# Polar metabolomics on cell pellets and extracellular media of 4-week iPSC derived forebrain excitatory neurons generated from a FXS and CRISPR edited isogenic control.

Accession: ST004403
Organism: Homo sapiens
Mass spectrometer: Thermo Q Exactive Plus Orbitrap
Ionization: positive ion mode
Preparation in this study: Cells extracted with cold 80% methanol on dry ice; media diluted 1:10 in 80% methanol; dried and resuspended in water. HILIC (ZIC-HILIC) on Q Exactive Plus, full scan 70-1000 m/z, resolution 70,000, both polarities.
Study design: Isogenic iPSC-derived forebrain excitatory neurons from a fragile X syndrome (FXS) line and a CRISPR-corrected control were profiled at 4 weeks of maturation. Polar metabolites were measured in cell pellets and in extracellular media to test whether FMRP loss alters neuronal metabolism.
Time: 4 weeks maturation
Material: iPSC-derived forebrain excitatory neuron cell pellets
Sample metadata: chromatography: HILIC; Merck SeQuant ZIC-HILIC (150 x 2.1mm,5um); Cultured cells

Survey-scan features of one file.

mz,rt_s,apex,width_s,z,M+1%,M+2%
200.027,410,2.2e5,13,-,-,-
87.100,410,2.0e5,29,-,-,-
152.082,410,1.4e5,30,-,-,-
284.331,410,9.5e4,32,-,-,-
172.116,411,2.5e5,59,-,-,-
112.040,411,7.3e4,37,-,-,-
214.127,411,6.7e4,6,-,-,-
101.108,413,3.6e5,40,-,-,-
200.068,413,1.6e5,13,-,-,-
123.067,413,1.1e5,24,-,-,-
120.102,413,9.2e4,17,-,-,-
183.149,413,9.0e4,32,-,-,-
154.086,413,8.9e4,45,-,-,-
204.123,413,8.7e4,42,-,-,-
146.980,414,4.8e5,22,-,-,-
428.275,414,1.7e5,24,-,-,-
143.154,414,1.6e5,47,-,-,-
153.139,414,1.5e5,13,-,-,-
99.092,414,1.3e5,37,-,-,-
343.190,414,9.9e4,7,-,-,-
186.160,414,8.3e4,29,-,-,-
333.169,414,7.7e4,9,-,-,-
266.080,414,7.2e4,9,-,-,-
436.342,414,7.2e4,14,-,-,-
302.196,414,6.5e4,29,-,-,-
112.087,415,4.9e5,30,-,-,-
139.018,415,4.4e5,23,-,-,-
162.124,415,3.0e5,19,-,-,-
343.234,415,2.1e5,10,-,-,-
326.280,415,5.0e4,12,-,-,-
202.180,417,3.0e5,62,-,-,-
99.056,417,2.8e5,60,-,-,-
103.039,417,2.4e5,16,-,-,-
89.108,417,1.9e5,16,-,-,-
210.197,417,1.7e5,50,-,-,-
97.992,417,1.5e5,12,-,-,-
141.066,417,1.3e5,12,-,-,-
183.161,417,1.0e5,23,-,-,-
221.074,417,9.2e4,12,-,-,-
166.065,417,8.9e4,23,-,-,-
